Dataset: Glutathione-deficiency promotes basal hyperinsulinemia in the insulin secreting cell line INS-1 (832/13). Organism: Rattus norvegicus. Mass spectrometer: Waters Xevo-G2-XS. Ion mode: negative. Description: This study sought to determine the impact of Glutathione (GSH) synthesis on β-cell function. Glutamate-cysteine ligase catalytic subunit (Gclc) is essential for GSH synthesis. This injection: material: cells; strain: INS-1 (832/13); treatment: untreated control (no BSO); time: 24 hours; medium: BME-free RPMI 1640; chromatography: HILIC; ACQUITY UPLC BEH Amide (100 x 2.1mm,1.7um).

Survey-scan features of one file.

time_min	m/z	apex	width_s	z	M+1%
7.97	554.122	7.0e3	2	1	29
7.97	610.114	3.0e4	4	-	-
7.97	753.174	8.4e3	5	1	45
7.97	578.124	8.1e3	2	-	-
7.98	715.113	3.6e4	3	1	24
7.98	621.166	2.6e4	4	1	29
7.98	247.035	1.5e4	2	1	19
7.98	159.055	1.0e4	2	-	-
7.98	633.127	7.4e4	2	1	18
7.98	612.605	4.8e4	2	-	-
7.98	667.064	3.6e4	2	1	20
7.98	272.089	3.0e4	2	1	11
7.98	304.060	2.0e4	3	-	-
7.98	482.099	1.8e4	1	-	-
7.98	338.047	1.4e4	3	-	-
7.98	306.568	1.2e4	2	-	-
7.98	333.028	1.0e4	2	2	27
7.98	623.151	9.0e3	2	1	25
7.98	316.057	6.6e3	2	-	-
7.98	334.025	5.7e3	2	-	-
7.98	296.063	5.7e3	2	-	-
7.99	800.829	9.9e3	2	2	89
7.99	593.137	8.6e3	3	-	-
7.99	812.703	8.2e3	2	-	-
7.99	731.324	1.8e4	2	3	123
7.99	990.962	9.4e3	2	2	96
7.99	563.123	7.8e3	3	-	-
8.00	749.186	4.3e4	2	1	26
8.00	566.185	1.6e4	2	1	28
8.00	500.100	1.1e4	2	1	22
8.00	438.080	7.1e3	2	-	-
8.00	217.119	1.4e4	3	-	-
8.00	1050.493	1.3e4	2	1	36
8.00	520.569	9.8e3	2	-	-
8.00	755.181	8.4e3	5	1	41
8.00	1050.986	8.2e3	2	-	-
8.00	683.166	7.9e3	2	-	-
8.00	1050.228	7.5e3	3	2	149
8.01	402.011	4.6e4	2	-	-
8.01	483.971	2.7e4	2	-	-
8.01	482.199	1.7e4	2	-	-
8.01	744.172	1.6e4	2	-	-
8.01	552.168	1.4e4	2	1	30
8.01	151.117	7.5e3	3	-	-
8.01	840.185	7.4e3	2	-	-
8.01	555.062	7.3e3	2	-	-
8.01	1155.859	6.9e3	2	-	-
8.01	384.002	6.8e3	2	-	-
8.01	585.957	6.4e3	3	-	-
8.01	840.388	5.9e3	2	-	-
8.01	294.082	7.8e4	11	-	-
8.01	480.947	5.2e4	3	-	-
8.01	145.375	3.3e4	2	-	-
8.01	584.138	9.9e3	4	1	31
8.01	497.973	7.7e3	3	-	-
8.01	461.950	7.4e3	3	-	-
8.01	801.194	5.9e3	2	-	-
8.02	538.152	2.0e4	2	-	-
8.02	881.858	1.1e4	2	2	85
8.02	319.061	9.1e3	3	-	-
8.02	280.105	7.6e3	3	-	-
8.02	706.148	2.7e4	2	-	-
8.02	669.152	1.2e4	3	1	27
8.02	535.316	1.2e4	1	-	-
8.02	1093.166	8.4e3	2	1	43
8.02	1091.249	6.3e3	2	-	-
8.02	991.211	5.8e3	2	1	41
8.03	1071.181	6.0e4	2	1	33
8.03	546.073	2.4e4	2	2	34
8.03	356.385	1.9e4	2	3	45
8.03	547.061	6.9e3	3	-	-
8.03	533.172	6.7e3	3	-	-
8.03	644.146	5.9e3	3	1	38
8.03	495.956	5.7e3	5	-	-
8.03	431.095	8.9e4	2	1	14
8.03	449.319	5.9e4	1	-	-
8.03	369.093	3.9e4	2	1	14
8.03	328.923	1.4e4	3	-	-
8.03	584.144	1.1e4	3	-	-
8.03	345.094	8.4e3	2	-	-
8.04	386.094	9.2e4	2	2	29
8.04	442.018	7.2e4	2	1	9
8.04	773.480	6.0e4	2	-	-
8.04	326.074	4.4e4	2	2	30
8.04	364.099	1.7e4	2	2	25
8.04	773.711	1.6e4	2	-	-
8.04	783.218	1.1e4	3	1	40
8.04	522.213	1.1e4	2	-	-
8.04	595.179	1.0e4	3	1	34
8.04	424.006	6.0e3	2	-	-
8.04	327.071	5.9e3	2	-	-
8.04	341.079	5.8e3	3	-	-
8.04	653.155	4.4e4	2	1	25
8.04	711.199	3.0e4	2	1	28
8.04	729.209	2.9e4	2	1	26
8.04	548.111	2.4e4	6	-	-
8.04	543.963	2.0e4	2	-	-
8.04	783.211	1.1e4	3	1	39
8.04	519.967	1.1e4	3	-	-
8.04	795.182	9.7e3	3	1	34
8.05	254.990	2.4e4	2	-	-
8.05	706.291	2.4e4	2	2	71
8.05	975.305	2.2e4	2	1	36
8.05	712.198	8.5e3	3	1	57
8.05	781.186	8.2e3	5	1	34
8.05	635.143	6.1e3	3	1	37
8.06	435.125	7.1e3	12	-	-
8.07	479.962	3.0e4	3	-	-
8.07	338.988	2.4e4	4	1	8
8.07	478.979	9.3e3	3	-	-
8.07	176.934	2.1e4	4	-	-
8.08	616.112	1.7e4	2	2	44
8.08	1125.159	7.8e3	2	3	185
8.08	314.910	7.4e3	3	-	-
8.08	1129.488	6.9e3	3	1	45
8.08	1129.824	5.9e3	3	-	-
8.08	480.088	5.7e3	3	-	-
8.10	935.252	2.1e4	2	1	38
8.10	398.824	3.0e4	1	-	-
8.10	318.856	1.4e4	3	-	-
8.10	1198.562	8.6e3	2	-	-
8.10	198.908	7.4e3	2	-	-
8.12	984.302	1.1e4	2	-	-
8.12	819.628	5.7e3	2	3	96
8.16	1137.361	2.4e4	2	1	46
8.16	1121.051	9.1e3	3	-	-
8.16	1198.198	6.2e4	3	-	-
8.16	1198.486	5.0e4	3	-	-
8.16	1198.629	3.0e4	3	-	-
8.16	986.751	2.6e4	3	-	-
8.16	1199.773	1.6e4	4	-	-
8.16	1199.913	1.5e4	4	-	-
8.16	882.722	1.4e4	2	-	-
8.16	1198.915	1.2e4	2	-	-
8.16	988.927	9.9e3	3	-	-
8.16	987.930	9.1e3	3	-	-
8.16	1197.274	6.8e3	3	-	-
8.16	989.105	6.0e3	3	-	-
8.17	1198.343	6.5e4	3	-	-
8.17	1198.129	5.9e4	3	-	-
8.17	1118.254	5.2e4	3	-	-
8.17	1118.387	4.8e4	2	-	-
8.17	1198.555	4.3e4	3	-	-
8.17	1048.361	3.9e4	3	-	-
8.17	1048.237	3.1e4	1	-	-
8.17	1048.611	2.6e4	2	-	-
8.17	1198.700	2.5e4	3	-	-
8.17	931.879	2.0e4	3	-	-
8.17	1118.789	1.6e4	2	-	-
8.17	882.616	1.5e4	4	-	-
8.17	1198.840	1.5e4	3	-	-
8.17	1119.585	1.2e4	2	-	-
8.17	1050.733	1.2e4	3	-	-
8.17	159.112	9.8e3	3	-	-
8.17	1117.254	9.4e3	3	-	-
8.17	1198.989	9.0e3	3	-	-
8.17	1058.485	7.9e3	2	1	33
8.17	1047.364	7.7e3	4	-	-
8.17	988.039	7.3e3	3	-	-
8.17	1121.248	7.1e3	2	-	-
8.17	985.751	6.2e3	2	-	-
8.17	1117.390	5.9e3	4	-	-
8.17	986.699	2.5e4	2	-	-
8.17	1129.118	1.1e4	3	-	-
8.17	1129.254	9.6e3	3	1	31
8.17	1119.989	8.8e3	3	-	-
8.17	988.811	8.1e3	3	-	-
8.17	1049.987	7.3e3	3	-	-
8.17	933.704	5.9e3	2	-	-
8.18	217.001	9.5e3	4	-	-
8.18	1058.365	8.4e3	2	-	-
8.18	1129.392	7.5e3	3	-	-
8.18	609.206	6.9e3	2	2	51
8.18	1058.676	6.5e3	3	-	-
8.18	552.003	7.0e3	5	-	-
8.20	690.232	1.1e4	2	1	23
8.20	478.790	9.5e3	2	-	-
8.20	620.686	5.9e3	2	-	-
8.23	774.203	6.3e3	14	-	-
8.24	192.022	1.9e4	31	-	-
8.25	1128.327	7.3e3	3	1	45
8.27	236.904	7.0e3	7	-	-
8.27	248.970	6.7e3	5	-	-
8.28	111.008	5.4e4	35	1	6
8.29	191.159	9.2e3	22	-	-
8.30	425.080	3.3e4	35	-	-
8.31	372.858	7.0e3	20	-	-
8.31	294.082	7.9e4	56	1	11
8.31	387.046	1.4e4	28	-	-
8.31	477.189	7.7e3	35	-	-
8.32	236.907	6.7e3	9	-	-
8.32	294.879	1.7e4	14	1	16
8.33	174.948	3.7e4	84	-	-
8.33	252.924	7.8e3	11	-	-
8.34	312.891	1.1e4	25	-	-
8.34	248.973	7.3e3	16	-	-
8.36	234.914	5.8e4	28	-	-
8.37	248.970	7.3e3	2	-	-
8.41	132.866	8.0e3	4	-	-
8.41	134.864	7.8e3	4	-	-
